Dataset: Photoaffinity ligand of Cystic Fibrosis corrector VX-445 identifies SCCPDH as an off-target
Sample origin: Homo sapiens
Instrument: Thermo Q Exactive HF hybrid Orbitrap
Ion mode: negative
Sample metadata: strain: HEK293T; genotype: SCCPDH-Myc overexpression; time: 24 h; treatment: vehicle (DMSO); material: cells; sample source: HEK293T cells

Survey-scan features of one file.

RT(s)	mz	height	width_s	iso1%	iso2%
1	232.764	1.7e5	1	-	-
1	98.907	1.2e5	2	-	-
1	230.766	1.1e5	2	-	-
1	234.761	1.1e5	1	-	-
1	159.886	5.9e4	2	-	-
1	236.759	4.0e4	1	-	-
1	207.918	1.1e5	4	-	-
1	224.908	7.4e4	2	-	-
1	100.905	5.7e4	3	-	-
1	100.904	3.9e4	3	-	-
1	104.927	2.4e4	2	-	-
2	337.861	4.3e4	3	-	-
2	353.849	8.2e4	3	-	-
2	189.931	8.0e4	5	-	-
2	145.941	4.5e4	5	-	-
2	340.854	3.9e4	5	-	-
2	188.933	1.4e5	5	-	-
2	192.928	7.2e4	2	-	-
2	136.909	5.8e4	6	-	-
2	480.794	4.5e4	3	-	-
2	147.938	3.7e4	5	-	-
2	100.953	2.3e4	4	-	-
2	338.859	9.5e4	5	-	-
2	307.856	5.8e4	3	-	-
2	484.789	5.0e4	4	-	-
2	182.896	4.8e4	6	-	-
2	476.776	3.6e4	6	-	-
2	472.760	2.6e4	4	-	-
3	326.830	1.9e5	3	7	29
3	334.864	1.5e5	3	-	-
3	554.719	7.7e4	3	-	-
3	335.862	7.1e4	3	-	-
3	308.864	6.0e4	4	-	-
3	628.720	4.1e4	3	-	-
3	147.941	3.5e4	5	-	-
3	408.789	2.5e4	3	-	-
3	316.801	2.9e4	3	-	-
3	622.707	2.5e4	3	-	-
3	310.860	2.3e4	4	-	-
3	700.651	2.3e4	3	-	-
3	337.862	5.1e4	2	-	-
3	586.691	4.0e4	5	26	-
4	358.846	2.8e4	9	-	-
4	654.679	2.3e4	9	-	-
11	106.041	2.0e5	1	-	-
13	106.041	1.2e5	3	-	-
18	106.041	1.9e5	1	-	-
20	162.838	1.2e5	59	-	-
22	106.040	8.7e4	1	-	-
24	160.841	1.3e5	58	-	-
24	164.835	4.3e4	57	-	-
27	106.041	1.1e5	2	-	-
37	173.926	2.9e4	53	-	-
38	106.040	1.8e5	1	-	-
38	83.025	2.6e4	1	-	-
40	117.928	3.2e4	64	-	-
40	106.041	1.4e5	1	-	-
44	106.041	1.6e5	1	-	-
46	106.040	1.7e5	1	-	-
50	115.920	4.8e4	65	-	-
51	106.041	1.5e5	1	-	-
58	106.040	1.4e5	1	-	-
60	106.041	1.6e5	1	-	-
66	106.040	1.5e5	1	-	-
71	489.278	7.4e4	6	34	-
71	485.069	5.9e4	4	-	-
72	165.040	5.0e4	3	-	-
72	250.145	2.3e4	6	-	-
72	313.079	3.2e4	3	-	-
73	473.283	8.1e4	4	30	-
73	100.946	3.4e4	3	-	-
73	376.052	2.9e4	4	-	-
73	212.998	2.5e4	12	-	-
73	106.041	1.8e5	1	-	-
73	195.999	1.8e5	3	-	-
73	98.949	1.0e5	4	-	-
73	421.227	6.2e4	4	-	-
73	553.251	5.3e4	6	-	-
73	239.059	4.4e4	5	-	-
73	223.028	2.7e4	5	-	-
73	254.990	2.6e4	20	-	-
73	465.304	2.1e4	2	-	-
73	293.179	1.4e5	4	15	-
73	283.264	3.1e4	4	-	-
73	581.282	2.2e4	7	-	-
73	337.206	3.2e4	3	-	-
73	323.172	2.7e4	4	-	-
74	479.213	7.1e4	6	21	-
74	279.164	6.1e4	4	-	-
74	247.044	4.1e4	4	-	-
74	171.831	2.8e4	2	-	-
74	327.254	2.5e4	4	-	-
74	148.952	2.4e4	3	-	-
74	208.097	2.2e4	4	-	-
74	255.822	1.2e5	6	-	-
74	239.129	5.5e4	5	-	-
74	293.049	3.9e4	3	-	-
74	259.816	3.7e4	6	-	-
74	155.143	2.8e4	4	-	-
74	309.175	7.3e4	4	-	-
74	207.139	3.4e4	4	-	-
74	299.259	2.6e4	4	-	-
74	271.228	2.4e4	5	-	-
74	297.243	4.4e4	4	-	-
74	255.196	3.2e4	4	-	-
74	311.223	2.7e4	4	-	-
74	269.212	2.6e4	4	-	-
74	168.836	2.2e4	10	-	-
75	257.819	1.2e5	5	-	-
75	167.836	1.1e5	9	-	-
75	169.833	7.5e4	10	-	-
75	283.080	6.7e4	3	-	-
75	491.214	3.4e4	8	-	-
75	283.192	2.8e4	5	-	-
75	172.829	2.2e4	7	-	-
75	199.804	1.7e5	6	-	-
75	249.149	4.5e4	4	-	-
75	201.802	4.1e4	6	-	-
75	170.833	3.8e4	9	-	-
75	134.894	2.4e4	10	-	-
75	193.815	2.4e4	4	-	-
75	537.256	9.4e4	7	27	-
75	391.161	8.7e4	6	19	-
75	417.211	7.3e4	4	-	-
75	389.182	6.9e4	8	-	-
75	253.144	5.1e4	5	-	-
75	465.198	4.1e4	6	-	-
75	285.207	3.4e4	6	-	-
75	313.238	2.6e4	5	-	-
75	525.256	2.4e4	6	-	-
75	295.155	2.2e4	4	-	-
75	503.250	2.2e4	7	-	-
75	244.985	2.2e4	25	-	-
75	463.219	1.5e5	6	26	-
75	521.260	6.4e4	6	-	-
75	213.149	5.3e4	5	-	-
75	423.187	4.4e4	7	-	-
75	353.201	4.1e4	4	-	-
75	269.176	2.7e4	5	-	-
75	397.226	2.1e4	3	-	-
76	447.224	8.7e4	5	27	-
76	161.079	3.0e4	3	-	-
76	535.240	2.3e4	8	-	-
76	459.010	2.2e4	4	-	-
76	230.986	2.2e4	4	-	-
76	435.187	1.9e5	5	-	-
76	293.176	1.2e5	4	22	-
76	451.182	3.6e4	7	-	-
76	475.218	3.3e4	7	-	-
76	345.119	2.7e4	5	-	-
76	519.245	2.3e4	9	-	-
76	507.245	2.3e4	10	-	-
76	477.198	2.3e4	7	-	-
76	549.256	2.2e4	9	-	-
76	270.171	2.2e4	3	-	-
76	509.224	6.3e4	5	30	-
76	611.293	4.3e4	6	-	-
76	193.086	3.7e4	6	-	-
77	241.144	6.4e4	5	-	-
77	373.187	5.3e4	7	-	-
77	595.298	3.1e4	7	-	-
77	151.112	2.7e4	4	-	-
77	447.187	2.5e4	11	-	-
77	387.166	2.2e4	12	-	-
77	436.190	3.9e4	4	-	-
77	315.181	2.4e4	6	-	-
77	255.160	2.3e4	4	-	-
77	138.019	1.9e5	4	-	-
77	315.137	4.9e4	4	-	-
77	435.223	4.9e4	5	-	-
77	433.208	3.9e4	7	-	-
77	433.171	2.3e4	7	-	-
77	323.168	2.3e4	4	-	-
77	522.264	2.2e4	4	-	-
77	239.092	6.1e4	7	-	-
77	257.176	3.0e4	4	-	-
77	451.219	2.8e4	7	-	-
77	565.250	2.6e4	6	-	-
77	199.133	2.5e4	5	-	-
77	299.186	2.2e4	7	-	-
77	419.229	2.2e4	6	-	-
78	243.160	8.3e4	5	-	-
78	403.197	6.6e4	8	-	-
78	377.145	5.0e4	5	-	-
78	449.203	4.9e4	6	-	-
78	509.260	4.2e4	5	-	-
78	505.266	3.5e4	7	-	-
78	437.203	2.6e4	9	-	-
78	271.192	2.6e4	5	-	-
78	375.202	2.4e4	9	-	-
78	461.239	2.4e4	11	-	-
78	505.229	2.3e4	8	-	-
78	551.271	2.3e4	9	-	-
78	579.303	2.2e4	4	-	-
78	151.039	2.1e4	4	-	-
78	192.066	2.1e4	3	-	-
78	459.224	2.1e4	6	-	-
78	243.124	4.7e4	14	-	-
78	417.177	3.0e4	7	-	-
78	185.118	2.9e4	4	-	-
